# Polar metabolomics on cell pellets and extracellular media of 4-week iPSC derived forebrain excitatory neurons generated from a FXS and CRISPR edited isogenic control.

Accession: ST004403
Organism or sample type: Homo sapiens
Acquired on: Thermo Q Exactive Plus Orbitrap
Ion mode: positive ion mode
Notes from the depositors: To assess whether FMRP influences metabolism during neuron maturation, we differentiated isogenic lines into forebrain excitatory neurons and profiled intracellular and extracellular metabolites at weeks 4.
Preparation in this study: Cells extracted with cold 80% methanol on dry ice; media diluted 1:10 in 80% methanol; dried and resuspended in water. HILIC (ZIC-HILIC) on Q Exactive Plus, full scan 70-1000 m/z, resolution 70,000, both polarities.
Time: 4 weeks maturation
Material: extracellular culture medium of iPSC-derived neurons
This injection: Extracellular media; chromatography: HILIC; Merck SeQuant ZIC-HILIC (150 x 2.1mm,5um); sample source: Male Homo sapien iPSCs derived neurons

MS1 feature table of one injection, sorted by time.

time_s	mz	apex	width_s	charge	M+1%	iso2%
431	226.180	5.4e4	13	-	-	-
433	428.275	1.9e5	29	-	-	-
433	213.123	1.4e5	29	-	-	-
433	170.118	1.1e5	80	-	-	-
433	113.091	9.5e4	39	-	-	-
433	74.095	6.8e4	10	-	-	-
434	267.174	5.4e5	33	1	17	-
434	138.066	4.0e5	79	-	-	-
434	284.197	3.0e5	13	-	-	-
434	191.093	1.3e5	73	-	-	-
434	220.064	1.2e5	7	-	-	-
434	292.036	8.9e4	14	-	-	-
434	190.050	7.0e4	31	-	-	-
436	154.098	4.1e5	44	-	-	-
436	193.155	3.6e5	13	-	-	-
436	142.098	1.4e5	87	-	-	-
436	257.153	9.1e4	6	-	-	-
436	203.103	8.0e4	14	-	-	-
436	113.083	7.0e4	34	-	-	-
437	259.092	4.7e5	10	-	-	-
437	277.083	1.5e5	9	-	-	-
437	177.077	9.4e4	40	-	-	-
437	194.092	5.0e4	10	-	-	-
438	316.100	8.4e5	9	-	-	-
438	338.082	3.5e5	9	-	-	-
438	177.160	2.0e5	13	-	-	-
438	127.050	1.7e5	43	-	-	-
438	360.064	1.2e5	7	-	-	-
438	212.212	1.0e5	91	-	-	-
438	119.086	1.0e5	56	-	-	-
438	121.975	7.0e4	23	-	-	-
438	100.087	6.6e4	31	-	-	-
438	400.244	6.5e4	23	-	-	-
438	137.046	5.6e4	21	-	-	-
438	184.097	5.3e4	17	-	-	-
438	214.108	5.2e4	26	-	-	-
440	282.118	2.0e5	14	-	-	-
440	247.092	1.5e5	11	-	-	-
440	212.104	1.4e5	17	-	-	-
440	309.999	8.4e4	13	-	-	-
